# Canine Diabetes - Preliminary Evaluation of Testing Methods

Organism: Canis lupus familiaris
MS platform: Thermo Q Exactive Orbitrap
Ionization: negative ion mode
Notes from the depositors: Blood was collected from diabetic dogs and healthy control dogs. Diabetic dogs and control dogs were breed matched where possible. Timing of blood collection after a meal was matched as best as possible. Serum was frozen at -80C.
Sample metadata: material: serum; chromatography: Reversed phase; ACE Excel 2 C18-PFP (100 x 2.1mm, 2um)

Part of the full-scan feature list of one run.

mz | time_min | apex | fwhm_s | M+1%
119.947 | 8.98 | 1.1e5 | 14 | -
171.103 | 8.98 | 8.7e4 | 2 | 11
248.093 | 8.98 | 7.5e4 | 2 | 15
304.914 | 8.98 | 1.4e5 | 112 | -
530.279 | 8.99 | 9.3e4 | 2 | 28
231.124 | 8.99 | 1.4e5 | 2 | 12
92.025 | 9.00 | 1.4e5 | 11 | -
229.017 | 9.01 | 2.0e5 | 5 | 11
367.013 | 9.01 | 1.7e5 | 4 | 20
264.124 | 9.03 | 1.2e5 | 2 | -
173.082 | 9.03 | 7.9e4 | 6 | -
203.129 | 9.04 | 2.8e5 | 2 | 11
312.046 | 9.05 | 3.3e5 | 3 | -
308.117 | 9.05 | 9.7e4 | 3 | 12
296.001 | 9.05 | 7.8e4 | 3 | 16
306.029 | 9.06 | 5.6e5 | 3 | 13
375.132 | 9.06 | 3.3e5 | 2 | 22
212.048 | 9.06 | 1.7e5 | 2 | 9
374.017 | 9.06 | 1.4e5 | 3 | 15
353.151 | 9.06 | 1.2e5 | 2 | 26
234.030 | 9.06 | 5.2e5 | 3 | 11
261.049 | 9.06 | 1.9e5 | 3 | 13
322.002 | 9.06 | 7.8e4 | 2 | 20
199.097 | 9.06 | 1.4e5 | 3 | -
149.024 | 9.06 | 7.7e4 | 17 | -
224.093 | 9.07 | 2.3e5 | 2 | 14
210.077 | 9.08 | 7.7e4 | 2 | 14
145.087 | 9.09 | 4.6e5 | 4 | 7
385.150 | 9.09 | 7.8e4 | 2 | 21
273.171 | 9.11 | 8.0e4 | 3 | 14
196.991 | 9.12 | 1.4e5 | 4 | -
241.108 | 9.12 | 1.4e5 | 2 | 14
253.017 | 9.12 | 1.3e5 | 4 | -
234.096 | 9.14 | 9.6e4 | 2 | 17
227.002 | 9.14 | 9.4e4 | 5 | 12
174.056 | 9.14 | 8.4e4 | 2 | -
92.025 | 9.15 | 1.6e5 | 5 | -
299.065 | 9.15 | 1.1e5 | 2 | 15
98.024 | 9.15 | 7.6e4 | 31 | -
188.035 | 9.16 | 8.6e4 | 2 | 12
447.093 | 9.16 | 2.6e5 | 2 | 22
334.133 | 9.16 | 1.1e5 | 3 | 12
219.114 | 9.17 | 3.2e5 | 2 | 13
181.054 | 9.17 | 1.9e5 | 4 | 9
203.129 | 9.17 | 1.3e5 | 2 | 11
445.078 | 9.17 | 1.8e5 | 2 | 24
232.023 | 9.17 | 1.0e5 | 2 | 12
541.265 | 9.17 | 9.5e4 | 2 | 30
241.108 | 9.18 | 1.4e5 | 2 | 14
92.025 | 9.19 | 1.4e5 | 3 | -
387.166 | 9.19 | 1.2e5 | 2 | 22
319.130 | 9.19 | 8.8e4 | 2 | 23
313.081 | 9.19 | 2.7e5 | 2 | 15
200.129 | 9.20 | 3.5e5 | 2 | 10
308.021 | 9.20 | 2.1e5 | 4 | 13
158.979 | 9.20 | 1.9e5 | 139 | -
88.988 | 9.20 | 1.7e5 | 2 | -
514.284 | 9.21 | 6.4e5 | 5 | 31
243.124 | 9.21 | 4.0e5 | 2 | 15
418.138 | 9.21 | 1.3e5 | 2 | 22
234.974 | 9.22 | 1.1e5 | 7 | -
530.279 | 9.22 | 9.1e4 | 2 | 34
271.050 | 9.22 | 2.7e5 | 2 | -
277.067 | 9.22 | 1.4e5 | 2 | 14
211.007 | 9.22 | 1.3e5 | 4 | -
159.103 | 9.22 | 8.5e4 | 6 | -
237.040 | 9.23 | 2.0e5 | 2 | 13
340.041 | 9.23 | 1.2e5 | 2 | 12
347.124 | 9.23 | 9.3e4 | 2 | 20
512.268 | 9.24 | 2.7e5 | 2 | 32
334.024 | 9.24 | 1.8e5 | 2 | 18
262.025 | 9.24 | 1.6e5 | 2 | 13
92.025 | 9.24 | 1.6e5 | 2 | -
248.960 | 9.25 | 1.8e5 | 87 | -
186.113 | 9.25 | 1.2e5 | 2 | -
93.007 | 9.25 | 9.4e4 | 25 | -
273.171 | 9.26 | 2.3e5 | 5 | 15
220.098 | 9.27 | 1.0e5 | 3 | 14
213.074 | 9.28 | 1.9e5 | 3 | 9
88.988 | 9.28 | 1.9e5 | 7 | -
541.265 | 9.28 | 7.6e4 | 2 | 29
343.140 | 9.29 | 8.9e4 | 2 | 20
401.157 | 9.29 | 9.8e4 | 2 | 16
383.171 | 9.29 | 7.6e4 | 2 | 22
232.995 | 9.29 | 5.5e5 | 4 | 9
126.995 | 9.31 | 1.2e5 | 4 | 9
274.940 | 9.32 | 8.0e4 | 4 | -
210.945 | 9.32 | 9.7e4 | 4 | 9
259.118 | 9.32 | 8.4e4 | 3 | 12
530.279 | 9.33 | 1.5e5 | 3 | 36
248.989 | 9.34 | 4.3e5 | 4 | 9
279.033 | 9.34 | 2.4e5 | 3 | 15
175.959 | 9.34 | 1.7e5 | 140 | -
286.073 | 9.35 | 1.5e5 | 2 | 11
190.928 | 9.35 | 5.9e5 | 140 | -
242.943 | 9.36 | 5.8e5 | 104 | 6
273.171 | 9.36 | 1.2e5 | 2 | -
243.124 | 9.36 | 1.1e5 | 5 | 14
92.025 | 9.37 | 1.6e5 | 19 | 4
283.985 | 9.38 | 7.7e4 | 5 | -
93.007 | 9.38 | 9.4e4 | 5 | -
266.994 | 9.38 | 4.1e5 | 4 | -
200.093 | 9.38 | 1.3e5 | 4 | 11
217.017 | 9.38 | 1.1e5 | 5 | -
256.966 | 9.38 | 1.0e5 | 4 | 12
119.050 | 9.39 | 4.4e5 | 5 | 9
79.957 | 9.39 | 9.1e4 | 5 | -
411.073 | 9.39 | 7.5e4 | 3 | 20
334.982 | 9.39 | 1.0e5 | 4 | -
328.965 | 9.40 | 1.2e5 | 4 | 15
332.117 | 9.40 | 9.5e4 | 3 | 18
196.007 | 9.40 | 4.3e5 | 5 | 10
582.272 | 9.40 | 1.6e5 | 3 | 31
510.253 | 9.43 | 9.0e4 | 3 | 31
173.082 | 9.43 | 8.0e4 | 3 | -
214.145 | 9.45 | 3.4e5 | 2 | 12
343.085 | 9.46 | 1.4e5 | 4 | 16
88.988 | 9.46 | 4.9e5 | 1 | -
253.049 | 9.46 | 1.3e5 | 4 | 18
335.004 | 9.47 | 1.2e5 | 3 | 16
228.994 | 9.47 | 1.1e5 | 3 | -
334.011 | 9.47 | 5.9e5 | 4 | -
182.988 | 9.47 | 3.7e5 | 3 | 4
273.171 | 9.47 | 2.1e5 | 2 | 16
343.212 | 9.48 | 2.7e5 | 5 | 20
227.092 | 9.49 | 2.6e5 | 3 | 12
411.239 | 9.51 | 2.5e5 | 2 | 28
271.155 | 9.51 | 1.1e5 | 3 | 14
230.086 | 9.51 | 1.1e5 | 2 | 13
385.162 | 9.51 | 6.0e5 | 2 | 21
275.946 | 9.51 | 1.1e5 | 5 | -
363.018 | 9.52 | 1.5e5 | 4 | 17
676.337 | 9.53 | 5.0e5 | 2 | 40
357.004 | 9.53 | 7.4e4 | 4 | -
106.041 | 9.54 | 4.7e5 | 1 | -
88.988 | 9.54 | 2.6e5 | 1 | -
122.036 | 9.54 | 7.7e4 | 1 | -
107.036 | 9.54 | 7.4e4 | 1 | -
255.065 | 9.54 | 3.1e5 | 4 | 17
470.998 | 9.54 | 1.1e5 | 3 | -
392.982 | 9.54 | 1.0e5 | 4 | 19
464.981 | 9.54 | 8.5e4 | 3 | 22
403.010 | 9.55 | 5.0e5 | 4 | 20
245.012 | 9.55 | 6.2e5 | 5 | 11
530.279 | 9.55 | 2.6e5 | 3 | 31
221.028 | 9.55 | 2.3e5 | 4 | 14
121.030 | 9.55 | 2.2e5 | 4 | 7
93.007 | 9.56 | 9.4e4 | 11 | -
212.093 | 9.56 | 1.5e5 | 2 | 12
88.988 | 9.57 | 4.4e5 | 1 | -
199.097 | 9.57 | 2.9e5 | 3 | 12
243.124 | 9.58 | 2.4e5 | 2 | 15
157.087 | 9.58 | 3.4e5 | 3 | 8
512.268 | 9.58 | 2.1e5 | 4 | 31
146.939 | 9.59 | 4.1e5 | 140 | -
514.284 | 9.59 | 2.5e5 | 3 | 30
249.985 | 9.59 | 1.9e5 | 4 | -
250.902 | 9.59 | 1.4e5 | 4 | 10
273.171 | 9.61 | 1.1e5 | 2 | 17
230.082 | 9.61 | 7.9e4 | 3 | 17
409.223 | 9.61 | 1.3e5 | 2 | 23
227.002 | 9.63 | 4.1e5 | 6 | 9
343.212 | 9.64 | 1.1e5 | 3 | 24
698.308 | 9.64 | 8.3e4 | 4 | 30
171.103 | 9.64 | 1.1e5 | 15 | -
179.071 | 9.65 | 1.2e5 | 3 | 12
102.957 | 9.66 | 4.9e5 | 87 | -
199.097 | 9.68 | 2.3e5 | 2 | 12
122.036 | 9.68 | 1.3e5 | 1 | -
109.041 | 9.68 | 1.9e5 | 2 | -
136.052 | 9.68 | 1.0e5 | 3 | -
88.988 | 9.69 | 4.3e5 | 3 | -
107.036 | 9.69 | 1.0e5 | 2 | -
110.036 | 9.69 | 8.3e4 | 3 | -
159.103 | 9.69 | 4.4e5 | 3 | 8
104.954 | 9.69 | 1.9e5 | 87 | -
167.129 | 9.69 | 1.2e5 | 2 | -
237.113 | 9.70 | 1.7e5 | 2 | 14
189.113 | 9.70 | 9.0e4 | 15 | -
422.139 | 9.70 | 1.2e5 | 2 | 25
197.963 | 9.71 | 8.5e4 | 22 | -
88.988 | 9.72 | 4.5e5 | 1 | -
140.986 | 9.72 | 1.3e5 | 104 | -
270.117 | 9.73 | 1.6e5 | 2 | 29
119.947 | 9.73 | 1.2e5 | 22 | -
146.966 | 9.74 | 8.2e4 | 17 | -
245.049 | 9.75 | 4.3e5 | 5 | 11
129.976 | 9.75 | 1.4e5 | 22 | -
242.997 | 9.76 | 1.5e5 | 5 | -
273.171 | 9.76 | 1.4e5 | 4 | 18
498.289 | 9.77 | 9.8e4 | 3 | 31
234.984 | 9.77 | 8.0e4 | 5 | -
246.974 | 9.79 | 2.7e5 | 5 | 10
252.045 | 9.79 | 1.0e5 | 2 | 11
272.096 | 9.80 | 7.6e4 | 3 | 13
258.916 | 9.81 | 7.7e4 | 88 | -
243.033 | 9.82 | 5.9e5 | 4 | 12
411.239 | 9.83 | 1.5e5 | 2 | 27
303.145 | 9.83 | 9.6e4 | 2 | 22
343.085 | 9.84 | 1.7e5 | 4 | 18
